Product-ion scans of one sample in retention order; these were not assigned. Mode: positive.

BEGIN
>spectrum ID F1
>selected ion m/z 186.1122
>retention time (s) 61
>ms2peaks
106.9804, 0.36
115.9831, 0.21
123.9919, 0.26
124.9919, 0.67
133.9966, 0.29
134.9180, 0.28
136.9205, 0.46
144.9870, 0.28
145.9880, 0.37
146.9839, 0.28
152.9515, 0.24
153.9597, 1.00
154.9918, 0.89
155.9558, 0.54
155.9895, 0.95
156.9868, 0.40
167.9406, 0.28
169.9353, 0.29
END

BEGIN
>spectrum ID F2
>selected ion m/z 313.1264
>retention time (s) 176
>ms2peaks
105.0327, 0.06
149.0607, 0.08
197.1125, 0.09
209.0797, 0.22
213.0763, 0.13
237.1113, 0.19
239.1308, 0.09
267.0962, 0.05
313.1269, 1.00
END

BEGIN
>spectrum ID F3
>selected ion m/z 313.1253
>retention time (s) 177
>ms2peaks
135.0404, 0.10
141.0636, 0.05
149.0550, 0.07
156.0977, 0.08
209.0797, 0.10
237.1093, 0.22
265.1877, 0.05
311.1425, 0.08
311.1696, 0.09
313.1255, 1.00
END

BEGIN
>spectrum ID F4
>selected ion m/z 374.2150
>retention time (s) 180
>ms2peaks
91.0571, 0.07
105.0696, 0.04
109.1010, 0.08
115.0547, 0.04
123.0774, 0.06
131.0832, 0.06
133.1038, 0.04
146.1054, 0.04
159.1174, 0.05
161.0952, 0.07
179.1056, 0.07
192.0814, 0.08
193.0971, 0.04
203.0779, 0.04
214.0829, 0.04
261.1492, 0.05
270.1208, 0.04
374.2147, 1.00
END

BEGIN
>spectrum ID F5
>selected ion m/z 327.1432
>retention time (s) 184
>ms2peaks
157.1030, 0.07
160.0919, 0.05
189.1279, 0.06
213.0729, 0.08
214.1372, 0.04
223.0915, 0.13
233.1609, 0.09
247.1694, 0.10
261.1956, 0.05
271.1670, 0.07
289.1797, 0.21
290.1825, 0.16
307.1977, 0.09
308.1944, 0.09
325.2022, 0.05
327.1433, 1.00
END

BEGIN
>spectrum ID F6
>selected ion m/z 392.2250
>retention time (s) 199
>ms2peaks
99.0244, 0.05
117.0707, 0.04
140.0531, 0.04
152.0541, 0.05
161.0915, 0.04
166.0697, 0.04
169.1003, 0.03
178.0719, 0.03
234.1428, 0.03
237.1102, 0.03
274.1614, 0.11
326.1920, 0.06
342.1891, 0.04
358.2192, 1.00
359.2244, 0.17
374.2153, 0.08
390.2068, 0.04
392.2224, 0.06
END

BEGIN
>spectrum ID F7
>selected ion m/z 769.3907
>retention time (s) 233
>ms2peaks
119.0840, 0.04
355.1879, 0.19
437.1935, 1.00
438.1977, 0.30
439.1967, 0.03
END

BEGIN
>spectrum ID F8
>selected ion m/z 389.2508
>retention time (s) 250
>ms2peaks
133.0265, 0.09
149.0235, 0.07
215.1297, 0.06
263.0845, 0.08
389.2520, 1.00
END

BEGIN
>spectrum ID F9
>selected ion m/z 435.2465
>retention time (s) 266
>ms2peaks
229.1182, 1.00
230.1221, 0.09
259.1191, 0.05
319.1271, 0.06
435.2437, 0.19
END

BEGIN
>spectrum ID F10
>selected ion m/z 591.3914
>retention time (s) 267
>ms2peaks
129.0529, 0.15
155.0693, 0.43
156.0761, 0.20
173.0815, 0.55
201.1101, 0.18
223.1006, 0.42
241.1096, 0.75
245.1371, 0.14
259.1197, 0.98
260.1296, 0.19
369.1507, 0.15
407.2448, 0.39
425.2599, 1.00
426.2582, 0.17
443.2596, 0.21
573.2881, 0.92
574.2899, 0.30
575.2914, 0.26
END

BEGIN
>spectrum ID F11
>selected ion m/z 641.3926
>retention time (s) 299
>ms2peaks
133.0611, 0.03
150.0638, 0.03
195.0995, 0.03
206.1268, 0.10
207.0993, 0.40
208.1033, 0.07
275.1599, 0.03
287.1613, 0.14
288.1614, 0.07
315.1936, 0.21
316.1973, 0.05
331.1823, 0.07
333.2041, 1.00
334.2058, 0.23
335.2063, 0.03
337.1769, 0.03
355.1826, 0.03
641.3941, 0.02
END

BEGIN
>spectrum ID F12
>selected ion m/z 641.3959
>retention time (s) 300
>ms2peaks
150.0652, 0.04
206.1277, 0.21
207.0991, 0.29
208.1032, 0.05
217.0808, 0.04
229.0812, 0.08
235.1251, 0.05
287.1609, 0.15
315.1925, 0.17
316.1942, 0.04
331.1879, 0.05
332.1852, 0.07
333.2044, 1.00
333.2711, 0.06
334.2072, 0.20
355.1849, 0.09
357.1959, 0.04
639.3358, 0.03
END

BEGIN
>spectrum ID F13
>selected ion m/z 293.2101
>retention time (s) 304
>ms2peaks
91.0538, 0.11
105.0687, 0.15
107.0503, 0.12
107.0865, 0.15
119.0850, 0.28
123.0813, 0.10
131.0865, 0.11
133.1017, 0.15
145.1017, 0.12
147.1159, 0.14
159.1184, 0.10
175.1108, 0.09
219.1690, 0.15
257.1896, 0.23
275.2003, 0.95
276.2045, 0.25
291.1921, 0.13
293.2084, 1.00
END

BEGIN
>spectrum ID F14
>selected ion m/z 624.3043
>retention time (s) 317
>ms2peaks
291.1874, 0.14
315.1929, 0.24
316.1952, 0.12
331.9500, 0.21
337.1786, 0.15
355.1370, 0.13
357.1998, 0.19
413.9730, 0.16
477.9901, 0.12
540.0112, 0.33
622.0261, 0.78
622.1179, 0.18
624.3038, 1.00
END

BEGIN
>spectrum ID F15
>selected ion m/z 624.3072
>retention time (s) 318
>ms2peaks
293.2039, 0.36
477.9906, 0.22
540.0020, 0.19
622.0305, 0.96
624.3066, 1.00
END

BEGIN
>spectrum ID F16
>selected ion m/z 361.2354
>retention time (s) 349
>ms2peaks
187.1415, 0.05
189.0838, 0.09
190.0867, 0.08
230.1318, 0.16
299.2078, 0.04
328.2049, 0.07
359.2235, 0.07
361.2354, 1.00
END

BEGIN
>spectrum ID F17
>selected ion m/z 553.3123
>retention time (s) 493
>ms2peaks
441.1901, 0.03
553.3127, 1.00
END

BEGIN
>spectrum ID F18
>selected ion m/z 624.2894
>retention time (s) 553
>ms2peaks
301.2178, 0.16
407.2226, 0.12
459.2125, 0.15
503.2505, 0.15
508.2802, 0.16
513.2266, 0.11
535.2661, 0.11
545.2552, 1.00
546.2558, 0.31
547.2597, 0.14
573.2491, 0.32
574.2547, 0.32
575.2579, 0.12
591.2855, 0.14
605.2739, 0.37
606.2769, 0.23
622.0353, 0.41
624.2908, 0.71
END

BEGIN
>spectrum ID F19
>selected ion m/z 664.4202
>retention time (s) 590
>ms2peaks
195.1087, 0.04
216.1403, 0.15
217.1422, 0.14
218.1374, 0.08
449.2878, 0.40
450.2900, 0.09
475.3001, 0.24
476.3061, 0.14
664.4216, 1.00
END

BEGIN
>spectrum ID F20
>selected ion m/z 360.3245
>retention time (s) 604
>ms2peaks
140.0535, 0.03
360.3237, 1.00
END

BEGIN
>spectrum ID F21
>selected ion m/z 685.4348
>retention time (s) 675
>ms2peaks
124.0845, 0.09
685.4351, 1.00
END

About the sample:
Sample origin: Cyanobacteria
MS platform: maXis
Title: Cyanobacteria Plate 32 33 34
